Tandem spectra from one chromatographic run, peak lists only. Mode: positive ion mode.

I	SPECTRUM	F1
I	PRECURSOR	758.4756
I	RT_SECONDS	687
155.0551|2
171.0580|3
177.1079|3
199.0940|4
216.0936|2
232.0943|2
234.1981|3
243.1210|3
259.1133|2
271.1490|3
279.2262|2
331.1722|4
376.2142|2
419.2221|2
507.2792|2
523.2676|2
739.4991|2
754.5238|5
755.5294|6
756.5531|2
756.9492|2
758.4766|100
//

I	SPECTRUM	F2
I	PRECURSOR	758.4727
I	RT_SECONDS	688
133.0828|2
139.0674|3
171.0587|3
183.0939|2
184.8912|2
215.0925|2
218.0781|3
243.1221|4
257.1303|2
271.1499|3
331.1807|2
332.1747|2
375.1985|2
479.2518|2
507.2802|2
685.3881|2
737.5201|2
754.5195|9
755.4454|2
755.5267|5
756.5396|3
758.4760|100
//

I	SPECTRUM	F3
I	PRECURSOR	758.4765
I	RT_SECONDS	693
89.0545|1
133.0888|2
177.1129|1
183.1011|2
215.0884|2
234.1876|1
243.1183|2
243.2206|2
287.1446|3
331.1794|2
347.1673|2
376.2022|2
463.2573|2
479.2508|2
507.2781|2
523.2571|2
685.3810|5
737.4941|3
754.5248|8
755.4794|2
755.5279|4
758.4745|100
//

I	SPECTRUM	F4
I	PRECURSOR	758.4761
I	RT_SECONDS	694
89.0555|2
133.0852|2
171.0591|3
227.1276|2
278.2316|2
287.1425|2
302.7234|2
371.2456|1
419.2161|2
435.2234|2
507.2832|3
523.2728|2
685.3730|3
746.6776|1
754.5025|5
755.3450|1
755.5288|6
756.4832|3
758.4763|100
//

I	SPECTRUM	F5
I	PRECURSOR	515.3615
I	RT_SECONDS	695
89.0575|68
90.9759|18
121.0630|41
133.0814|49
165.0918|46
177.1119|32
209.1094|27
221.1407|27
233.1918|60
277.1979|21
277.2199|29
279.1571|23
297.1729|35
312.8221|18
321.2502|18
359.2091|18
403.2386|83
421.2625|18
471.3416|20
507.8326|28
508.8432|99
515.3679|100
//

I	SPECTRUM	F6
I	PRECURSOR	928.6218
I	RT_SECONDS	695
87.0251|9
89.0576|5
133.0850|16
135.0794|6
167.0664|8
234.1945|8
238.9649|7
266.8120|5
277.2221|16
299.0729|7
361.2302|5
419.2277|5
466.8306|6
478.3747|5
588.3431|5
669.4203|6
757.4937|7
758.4462|7
758.4874|10
911.5964|7
912.5885|8
928.6246|100
//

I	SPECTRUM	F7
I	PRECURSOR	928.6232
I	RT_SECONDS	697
89.0576|8
133.0694|5
134.0869|8
135.1121|5
150.1071|5
159.1037|5
162.9047|6
233.1921|16
277.0786|5
277.2245|8
278.2496|5
298.1013|5
299.0764|5
346.7929|6
413.4816|6
435.2869|6
713.4341|6
757.4714|14
808.3743|6
911.5891|18
924.0059|7
928.6235|100
//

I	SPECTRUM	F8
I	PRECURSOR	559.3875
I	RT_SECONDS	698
89.0557|38
121.0647|22
131.0688|17
133.0833|54
147.0797|21
149.1027|12
165.0898|25
177.1136|51
211.1393|12
233.1852|18
234.1908|18
277.0716|24
277.2198|38
286.8405|15
321.2487|16
439.2698|13
447.2579|23
448.2669|41
539.2772|13
552.8759|23
554.3558|12
559.3892|100
//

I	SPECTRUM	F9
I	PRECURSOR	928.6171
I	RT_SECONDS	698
87.0399|7
129.0896|6
133.0869|17
147.0639|6
176.0710|7
233.1892|23
277.2140|20
299.0625|8
356.0629|9
430.0959|6
437.3667|23
446.7159|6
493.3279|6
669.2966|6
742.4322|6
757.4473|9
757.4916|8
912.5882|11
914.0853|6
924.0157|8
925.0258|10
928.6215|100
//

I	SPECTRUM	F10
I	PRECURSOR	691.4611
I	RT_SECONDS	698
89.0558|47
118.0887|15
133.0799|31
134.0852|17
177.1140|32
209.1116|21
233.1917|21
234.1908|20
259.1252|14
277.2173|28
278.2200|28
284.7768|16
322.2443|12
371.7051|14
395.2889|13
444.9380|15
451.2187|13
477.0468|21
580.3683|14
625.4071|15
687.3875|17
691.4693|100
//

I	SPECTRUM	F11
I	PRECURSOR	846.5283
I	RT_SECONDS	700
168.0606|3
199.1652|3
215.0981|3
216.1016|3
227.1216|3
243.1496|5
248.9071|4
276.1189|3
331.1746|4
348.1688|3
364.8061|3
507.2829|6
595.3333|6
713.4473|3
716.9421|3
758.4604|4
773.4515|5
808.0041|3
842.5863|9
843.5564|6
843.5969|5
846.5303|100
//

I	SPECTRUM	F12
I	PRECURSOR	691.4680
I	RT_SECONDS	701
87.0437|17
89.0572|65
121.0645|22
125.0548|22
133.0841|82
147.0785|31
165.0916|18
175.1943|20
177.1127|34
204.9823|18
233.1900|57
259.2064|27
277.2177|63
279.2276|17
327.2111|22
337.1813|18
359.2214|17
553.6628|21
576.8432|22
580.3359|29
631.8709|18
691.4728|100
//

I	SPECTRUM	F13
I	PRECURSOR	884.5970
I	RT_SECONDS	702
89.0558|14
113.0047|4
133.0859|20
147.0802|6
149.0923|5
178.1251|4
233.1893|30
234.1927|7
275.2412|4
277.2148|16
278.2150|4
331.2086|4
393.2968|4
479.2557|4
613.3527|5
713.4550|6
742.7383|5
817.4589|5
867.5547|11
868.6124|8
876.5532|4
884.5952|100
//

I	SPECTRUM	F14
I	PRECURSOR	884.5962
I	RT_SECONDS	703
89.0569|10
121.0623|4
133.0846|12
150.0672|5
159.1181|3
175.0972|3
177.1068|6
202.0802|3
231.1564|3
233.1879|6
259.2163|4
262.1939|3
269.2460|4
277.2179|17
278.2184|5
293.0634|3
552.3542|3
713.4486|9
714.4367|4
867.5599|12
868.5717|4
884.5927|100
//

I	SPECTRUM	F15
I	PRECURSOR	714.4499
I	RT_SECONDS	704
127.0321|1
155.0701|2
199.0974|2
215.0930|3
234.2003|2
287.1460|1
391.1943|2
435.2207|1
463.2513|2
479.2404|2
641.3743|2
710.4603|2
710.5012|5
711.5067|3
714.4500|100
//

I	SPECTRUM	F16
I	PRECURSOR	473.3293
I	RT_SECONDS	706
89.0557|58
121.0614|29
133.0830|69
152.9957|18
171.0038|14
177.1084|28
205.0923|15
221.1342|19
233.1900|39
261.1188|20
271.1640|16
277.2129|41
311.6905|13
353.1899|15
359.2090|100
360.2258|14
408.7591|36
459.2715|37
464.8143|18
465.3133|41
467.2923|29
471.3404|39
//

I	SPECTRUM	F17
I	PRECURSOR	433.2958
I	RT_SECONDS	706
89.0551|28
90.9722|15
133.0842|46
175.0088|19
178.9969|21
180.0078|15
180.9790|29
197.0097|46
198.9896|29
213.0093|54
219.1434|22
233.0016|16
247.0113|15
267.1230|15
281.1081|19
283.1042|18
297.0860|20
323.1832|16
387.9241|16
415.2552|100
416.2549|27
433.2935|58
//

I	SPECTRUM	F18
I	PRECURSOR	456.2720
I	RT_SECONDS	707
133.0962|6
135.0705|9
149.0766|7
160.9880|7
166.0845|9
182.8944|6
202.8632|6
233.1875|6
260.1722|6
276.1641|6
305.1593|6
321.1667|7
326.7059|6
352.8462|6
390.2247|6
393.1851|6
408.2021|7
445.2827|13
446.2887|6
453.2544|10
454.2953|14
456.2724|100
//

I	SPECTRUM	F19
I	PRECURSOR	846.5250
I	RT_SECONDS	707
133.0841|7
175.1070|3
177.1105|3
186.0811|3
233.1864|3
235.1313|3
243.1272|7
315.1808|3
323.0144|3
331.1737|5
403.2444|3
406.7614|3
674.3505|3
713.4445|9
714.4429|3
773.4434|5
790.7697|3
808.0092|7
842.5754|12
843.1353|3
843.6047|4
846.5291|100
//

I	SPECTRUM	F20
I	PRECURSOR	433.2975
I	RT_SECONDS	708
89.0492|21
133.0758|54
176.9835|22
179.0024|29
183.9895|29
188.1263|47
197.0115|100
198.9883|80
214.9749|22
226.9507|53
229.0020|39
230.0013|24
230.9802|37
232.9983|31
251.1454|21
263.9371|27
267.0874|49
281.1089|26
301.0930|29
367.1655|32
403.0359|28
415.2526|99
//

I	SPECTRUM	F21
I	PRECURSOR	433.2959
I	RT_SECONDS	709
89.0539|23
132.9978|17
133.0794|28
149.0969|28
158.9635|21
177.1116|13
178.1272|13
178.9998|14
197.0091|30
209.1094|14
213.0112|34
217.9834|16
229.0039|32
231.0166|30
265.1052|13
281.1046|17
366.9810|14
368.1989|14
415.2574|43
416.2607|23
423.2735|13
433.2977|100
//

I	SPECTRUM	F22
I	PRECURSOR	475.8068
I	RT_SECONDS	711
89.0557|84
122.0654|55
155.0251|41
165.0828|41
166.0916|89
177.1156|67
199.1258|49
223.1132|47
225.1230|41
230.1534|47
243.1583|53
276.1519|56
277.2171|67
326.2075|100
408.7567|43
409.2463|59
411.2278|81
411.7428|76
451.2375|59
459.2856|80
467.2832|57
473.3393|42
//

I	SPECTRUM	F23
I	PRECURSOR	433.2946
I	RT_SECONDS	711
89.0547|49
113.0149|23
133.0851|28
155.0154|32
165.0900|44
166.0895|31
177.0918|23
177.1134|23
182.9925|23
188.0999|30
197.0138|42
198.9943|41
200.1059|23
215.9368|28
229.0050|100
229.9990|24
231.0164|35
281.0962|45
302.0986|24
320.9394|26
415.2502|69
416.2632|45
//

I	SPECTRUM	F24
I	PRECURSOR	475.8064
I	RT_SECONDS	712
89.0553|100
121.0619|26
133.0818|42
135.0937|28
141.0643|26
165.0940|39
166.0963|36
177.1085|55
188.1143|30
210.1214|51
254.1426|50
271.1492|31
277.2214|37
326.7084|26
364.1898|27
371.2347|38
408.7522|53
411.2335|50
411.7358|28
459.2787|69
467.2949|42
467.8029|39
//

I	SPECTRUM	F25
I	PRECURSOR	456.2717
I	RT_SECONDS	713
87.0412|10
90.0539|9
90.9742|7
146.0932|8
155.0663|11
155.1495|14
165.0875|8
172.9967|8
188.0999|7
199.0089|9
204.1264|13
232.1288|15
249.0168|12
252.1274|9
254.1227|9
277.2199|7
282.6889|11
437.1983|8
437.2366|9
445.2740|18
454.3066|8
456.2669|100
//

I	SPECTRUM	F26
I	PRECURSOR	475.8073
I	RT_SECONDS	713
89.0545|86
103.0561|32
137.0042|38
147.0790|40
148.0824|32
162.9081|31
173.0208|32
177.1007|31
188.1037|33
233.1902|40
277.2162|30
348.2137|60
409.2489|34
411.7360|37
420.2372|36
459.2806|100
460.2865|34
467.3041|95
467.7978|43
473.2880|53
473.3367|49
474.2977|38
//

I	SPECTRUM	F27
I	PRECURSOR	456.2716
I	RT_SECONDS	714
89.0563|9
113.1188|4
144.0909|5
166.0872|13
175.0944|4
183.0461|6
232.0842|4
233.1871|5
254.1474|5
282.1859|6
298.1813|9
316.2205|5
325.1958|4
327.0449|5
389.2256|6
389.7247|10
407.2039|6
408.7927|5
445.2943|7
451.2149|7
454.2415|7
456.2708|100
//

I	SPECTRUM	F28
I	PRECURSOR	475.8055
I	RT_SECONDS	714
113.1299|46
133.0847|56
155.0692|46
171.0162|36
172.0134|29
177.1082|53
209.1147|27
221.1350|33
233.1926|36
265.1643|30
277.2139|64
314.1768|33
409.2424|28
409.7482|35
411.7340|51
451.2360|27
459.2799|100
461.2839|30
464.8202|31
467.2865|32
473.2972|70
475.8075|46
//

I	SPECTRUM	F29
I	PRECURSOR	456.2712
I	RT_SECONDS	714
89.0550|8
113.1296|10
121.0652|10
137.0049|19
166.0896|25
168.1116|12
203.0638|9
210.8856|10
233.1914|12
250.8895|13
254.1404|10
271.0651|10
278.2118|10
283.1776|13
302.1693|12
350.1829|8
389.2107|8
451.2394|14
453.2171|8
453.2523|13
453.2991|11
456.2695|100
//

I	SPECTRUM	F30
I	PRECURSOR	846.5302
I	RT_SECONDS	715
133.0841|4
215.0876|4
234.1906|2
236.1428|3
246.1093|3
391.2231|2
419.2408|3
435.2079|5
507.2832|3
508.2911|3
595.3093|3
611.3226|5
713.4442|3
714.4377|2
734.1064|2
808.0018|5
825.4994|2
842.5766|10
843.5621|9
844.4697|3
844.5802|5
846.5264|100
//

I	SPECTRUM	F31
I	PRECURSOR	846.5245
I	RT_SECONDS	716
133.0806|3
141.0488|2
173.0780|3
184.8849|4
216.1073|3
244.1237|3
254.2175|3
287.1304|3
331.1740|7
365.9557|3
379.0341|2
505.7763|3
611.3174|3
622.5875|3
707.1631|3
773.4386|7
807.4243|3
842.5235|3
842.5768|8
843.5639|20
844.5690|6
846.5244|100
//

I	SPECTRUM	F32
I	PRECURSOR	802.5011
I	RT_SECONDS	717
155.0696|2
171.0652|2
183.0951|3
215.0942|3
232.0928|3
245.0959|2
257.1430|3
273.1304|4
287.1463|4
333.1866|3
375.2108|2
392.1908|2
435.2117|3
463.2502|4
507.2715|2
551.2903|2
567.2984|5
669.4094|2
729.4056|3
798.5477|12
800.4399|4
802.5010|100
//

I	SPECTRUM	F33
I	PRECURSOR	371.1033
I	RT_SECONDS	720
89.0571|11
91.0551|27
223.0649|21
225.0419|58
226.0466|18
260.0271|16
261.0327|14
261.2657|11
267.0018|38
268.9793|15
285.0117|40
286.0148|20
299.0643|33
301.0559|16
303.0288|18
304.0184|13
325.7905|11
355.0749|100
356.0716|52
357.0683|21
369.2971|11
371.0979|16
//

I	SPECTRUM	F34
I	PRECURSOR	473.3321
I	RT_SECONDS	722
89.0543|37
121.0642|52
133.0832|48
165.0927|19
171.0148|20
179.1340|23
188.1053|19
209.1130|18
221.1409|20
277.2253|31
292.6775|19
315.1821|35
321.2398|30
359.2062|100
411.2724|20
415.2539|22
459.2740|29
464.8189|43
465.3111|23
465.8138|32
467.2969|31
471.3376|46
//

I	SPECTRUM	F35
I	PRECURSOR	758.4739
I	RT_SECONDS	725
133.0839|1
155.0751|1
171.0601|2
199.0878|2
246.1027|1
271.1518|2
277.0839|2
277.2115|1
331.1755|2
332.1742|1
419.2277|4
435.2236|2
436.2209|1
463.2533|1
523.2801|2
551.3091|2
685.3782|4
737.5108|1
754.5157|3
755.5078|5
756.5043|2
758.4762|100
//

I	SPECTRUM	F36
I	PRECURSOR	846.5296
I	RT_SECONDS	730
91.0515|3
121.0622|4
167.0610|4
221.1498|3
225.0540|6
227.2013|4
233.1877|4
235.1954|3
271.1605|3
278.7101|3
288.1615|4
331.1765|5
523.2539|4
595.3326|5
713.4559|7
714.4724|4
807.9979|3
842.5731|12
843.5215|3
843.5687|5
844.5289|3
846.5291|100
//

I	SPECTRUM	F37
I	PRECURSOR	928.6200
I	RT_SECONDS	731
133.0838|9
135.0850|3
147.0728|6
148.0781|3
177.1126|7
223.0587|4
225.0578|4
233.1881|21
259.2238|4
277.2157|9
278.2308|4
287.0419|4
295.0499|4
311.2950|9
338.1169|3
372.1022|4
625.3947|13
757.4783|18
758.4696|12
911.5873|11
924.0131|7
928.6133|100
//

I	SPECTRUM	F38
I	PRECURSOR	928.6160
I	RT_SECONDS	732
91.0581|9
121.0618|28
129.0677|9
133.0805|13
233.1886|25
277.2147|44
331.1737|10
359.0486|10
376.2190|9
640.3870|8
713.4372|10
747.4808|8
757.4809|45
758.4750|24
759.4886|16
801.4996|10
811.2966|8
911.6021|20
912.6090|9
923.9745|8
926.6616|9
928.6188|100
//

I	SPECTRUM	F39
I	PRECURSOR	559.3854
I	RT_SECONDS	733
87.0397|14
89.0569|16
90.9744|12
133.0853|64
165.0886|12
177.1152|28
214.9800|10
226.9587|10
233.1929|11
277.2208|31
278.2157|38
315.1886|12
321.2411|24
447.2632|28
448.2612|19
496.2531|11
515.3695|15
515.4052|12
533.8347|12
552.8608|18
553.8815|16
559.3885|100
//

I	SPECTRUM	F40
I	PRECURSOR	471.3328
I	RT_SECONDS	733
89.0559|40
121.0647|28
132.9948|18
133.0834|77
135.0730|14
177.1164|32
184.8903|12
204.0947|20
209.1172|19
210.1183|14
222.1433|12
233.1948|24
264.1249|14
277.2168|48
282.1901|14
283.1920|18
321.2501|16
351.2099|16
359.2080|50
360.2088|19
409.2587|22
471.3383|100
//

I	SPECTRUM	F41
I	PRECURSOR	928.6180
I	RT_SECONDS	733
87.0398|6
89.0560|23
121.0626|16
131.0702|7
133.0859|18
149.1336|6
165.0897|8
177.1139|9
184.8902|8
199.0946|8
233.1957|16
277.2148|14
278.2159|7
525.1224|7
727.4152|6
757.4665|43
757.5475|9
758.4774|15
801.4937|8
911.6042|16
914.6718|7
928.6266|100
//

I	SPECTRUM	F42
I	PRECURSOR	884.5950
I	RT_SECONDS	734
87.0411|4
89.0545|5
131.0687|3
133.0859|6
177.1190|3
185.0865|3
189.0809|2
233.1879|6
277.2146|5
277.2456|2
321.2437|3
352.7935|3
551.3318|2
669.4136|4
713.4487|13
714.4536|9
715.4676|4
801.5241|2
867.5800|11
867.6316|3
868.5674|4
884.5974|100
//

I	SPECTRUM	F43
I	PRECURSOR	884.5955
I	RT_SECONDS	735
89.0543|13
121.0598|5
133.0834|6
147.0771|6
165.0900|6
177.1084|3
221.1379|5
227.1222|3
233.1909|12
234.1928|5
240.0045|3
277.2183|13
279.1563|4
463.2526|3
670.4723|3
713.4426|17
714.4651|5
757.4631|3
867.5735|5
868.5792|6
882.6282|3
884.5960|100
//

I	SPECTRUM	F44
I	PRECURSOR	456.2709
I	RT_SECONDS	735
80.0550|12
89.0564|23
121.0626|13
153.0026|15
155.0632|11
171.0116|9
177.1113|15
184.8773|11
221.1452|10
233.1874|16
282.2745|12
283.1718|11
347.0999|10
348.2191|11
389.2176|15
389.7208|9
390.2259|10
407.1966|18
446.2649|9
451.2331|10
453.2991|21
456.2717|100
//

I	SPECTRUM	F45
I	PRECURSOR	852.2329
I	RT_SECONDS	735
149.0442|17
167.0557|36
223.0633|45
225.0433|41
285.0140|35
297.0833|21
299.0610|32
300.0652|16
301.0586|20
355.0718|100
356.0748|31
358.0688|16
359.0283|19
371.1057|47
373.0920|17
429.0883|26
430.0890|15
445.1324|20
447.1073|15
713.4434|40
714.4518|19
807.9731|19
//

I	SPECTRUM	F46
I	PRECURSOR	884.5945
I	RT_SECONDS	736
87.0406|3
89.0557|8
131.0669|3
133.0860|4
165.0885|2
167.1053|3
177.1140|4
199.0919|3
209.1115|2
227.1154|3
233.1936|15
277.2178|6
278.2135|3
321.2444|3
713.4494|11
714.4308|2
714.4629|3
758.4409|2
867.5688|10
868.5841|4
882.6165|4
884.5927|100
//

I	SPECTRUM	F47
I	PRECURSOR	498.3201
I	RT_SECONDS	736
133.0826|15
177.1122|9
184.8858|6
223.1168|5
232.1306|7
254.1419|12
277.2150|7
282.1929|7
332.1796|5
407.2723|6
430.7638|6
433.2345|10
437.2308|7
451.2314|6
486.8308|9
488.3333|8
489.3105|19
489.8167|8
494.3079|8
495.3211|100
496.3195|24
498.3167|6
//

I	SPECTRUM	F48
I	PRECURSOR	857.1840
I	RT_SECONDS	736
223.0640|21
225.0410|14
226.0602|10
270.9722|10
286.0150|12
297.0859|22
299.0660|27
309.2814|15
355.0778|23
356.0729|43
357.0708|35
361.0226|10
371.1080|14
372.1017|11
431.0789|10
447.1214|11
522.3428|12
713.4382|28
715.4476|11
757.4703|14
855.2322|10
857.1855|100
//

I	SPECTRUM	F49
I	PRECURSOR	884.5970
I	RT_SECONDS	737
89.0578|9
121.0624|6
133.0816|8
147.0804|7
149.0977|4
150.0667|2
150.0870|2
177.1093|4
199.0902|4
221.1415|5
233.1876|11
262.9966|3
277.2038|6
395.2183|3
669.4080|3
713.4454|16
714.4441|6
715.4419|4
757.4541|3
867.5549|8
881.4380|3
884.5941|100
//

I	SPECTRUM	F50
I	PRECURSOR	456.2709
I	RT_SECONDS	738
89.0545|12
113.1201|7
133.0984|4
137.0043|5
159.1214|5
165.0925|6
177.1216|5
205.1194|6
218.9140|5
233.1988|4
261.2024|9
282.1784|4
287.1426|5
304.6941|5
329.1591|6
390.2140|5
391.2029|6
393.1974|4
445.2847|5
449.3239|4
454.2310|6
456.2727|100
//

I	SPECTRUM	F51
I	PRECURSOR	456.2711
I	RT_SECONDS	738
89.0546|15
121.0667|9
133.0880|8
141.0512|5
147.0799|5
165.0903|8
166.0874|6
177.0882|5
179.1101|7
194.9594|5
197.1178|7
226.1356|7
277.1613|7
277.2245|12
334.8134|5
350.1872|5
389.2176|14
407.2123|9
414.2729|6
454.2284|7
454.2988|7
456.2705|100
//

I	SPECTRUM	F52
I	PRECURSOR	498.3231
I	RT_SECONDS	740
89.0561|8
119.0520|5
121.0608|9
133.0780|9
134.0880|5
147.0799|6
165.0972|6
171.0629|5
177.1116|6
210.1167|14
233.1902|5
326.2152|11
366.1730|6
430.7623|16
431.2699|10
433.2417|7
489.3096|9
489.7925|8
495.3219|100
495.8494|6
496.3240|33
498.3196|12
//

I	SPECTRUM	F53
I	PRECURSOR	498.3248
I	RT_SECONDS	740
121.0594|8
147.0767|5
153.0017|5
177.1134|8
199.1268|4
209.1114|5
232.1295|5
233.1938|9
277.2107|7
284.8121|6
315.7306|6
345.7460|5
475.4011|7
478.3004|5
486.8269|5
489.3077|15
494.3316|4
495.3227|100
495.8380|7
496.2579|7
496.3205|33
498.3226|7
//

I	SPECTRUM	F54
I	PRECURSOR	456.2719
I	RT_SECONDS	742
89.0554|21
121.0616|13
134.0280|9
137.0061|13
162.9976|10
166.0876|11
171.0176|9
177.1096|12
179.8858|13
184.8887|17
210.1153|10
223.1190|11
285.8108|11
293.2050|12
317.1645|11
317.2060|11
389.2166|10
427.9684|10
445.2803|12
453.1866|10
453.2315|9
456.2726|100
//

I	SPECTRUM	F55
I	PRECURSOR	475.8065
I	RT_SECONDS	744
89.0557|91
121.0605|19
133.0848|70
144.0725|26
146.0991|19
171.0125|21
177.1161|26
232.1315|19
233.1882|28
234.1692|18
277.2190|90
292.1638|27
348.7342|20
409.2505|38
411.2276|70
411.7321|19
419.2233|43
459.2770|100
464.8163|18
467.2925|84
473.3309|18
475.8105|44
//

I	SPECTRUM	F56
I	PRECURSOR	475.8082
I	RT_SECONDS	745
89.0582|57
113.1278|53
121.0637|39
131.0717|35
133.0825|100
144.0753|30
153.0029|43
166.0889|52
171.0146|35
177.1081|27
234.2024|38
277.2160|68
278.2198|32
304.2071|29
359.1980|35
362.2478|28
411.2261|67
415.2623|41
451.2472|26
459.2823|67
467.2980|75
467.7926|36
//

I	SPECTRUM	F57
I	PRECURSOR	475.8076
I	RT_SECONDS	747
87.0388|23
89.0548|84
121.0630|49
133.0833|70
144.0770|27
153.0014|38
165.0908|30
166.0945|23
171.0197|24
177.1158|37
232.1308|29
233.1909|59
254.1456|50
277.2217|26
279.2237|25
407.2055|24
411.2260|60
411.7289|27
459.2833|100
467.2989|84
467.7930|37
475.8047|32
//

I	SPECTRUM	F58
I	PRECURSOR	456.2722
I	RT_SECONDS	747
89.0570|6
119.0840|6
131.0582|5
155.0203|8
165.0934|6
177.1095|5
188.1027|6
210.1107|7
221.1389|5
276.1625|11
277.2164|5
315.1760|5
318.9988|8
389.2117|10
407.2029|7
415.1305|7
445.2904|10
446.2979|6
453.2458|6
453.7838|14
454.2907|5
456.2730|100
//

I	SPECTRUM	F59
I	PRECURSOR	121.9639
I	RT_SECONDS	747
121.0610|11
121.9636|100
//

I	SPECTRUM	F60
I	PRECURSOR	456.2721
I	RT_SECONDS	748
89.0549|12
127.0303|6
133.0843|8
166.0926|8
177.1028|6
188.1013|12
190.9019|7
197.1103|6
233.1925|15
243.1228|6
271.1446|7
286.8092|6
298.1709|8
301.1661|10
304.2216|9
317.2193|6
380.7416|7
389.7245|10
391.3051|9
453.3116|6
453.7881|8
456.2733|100
//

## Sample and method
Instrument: maXis 4G
Sample: run type: blank
Data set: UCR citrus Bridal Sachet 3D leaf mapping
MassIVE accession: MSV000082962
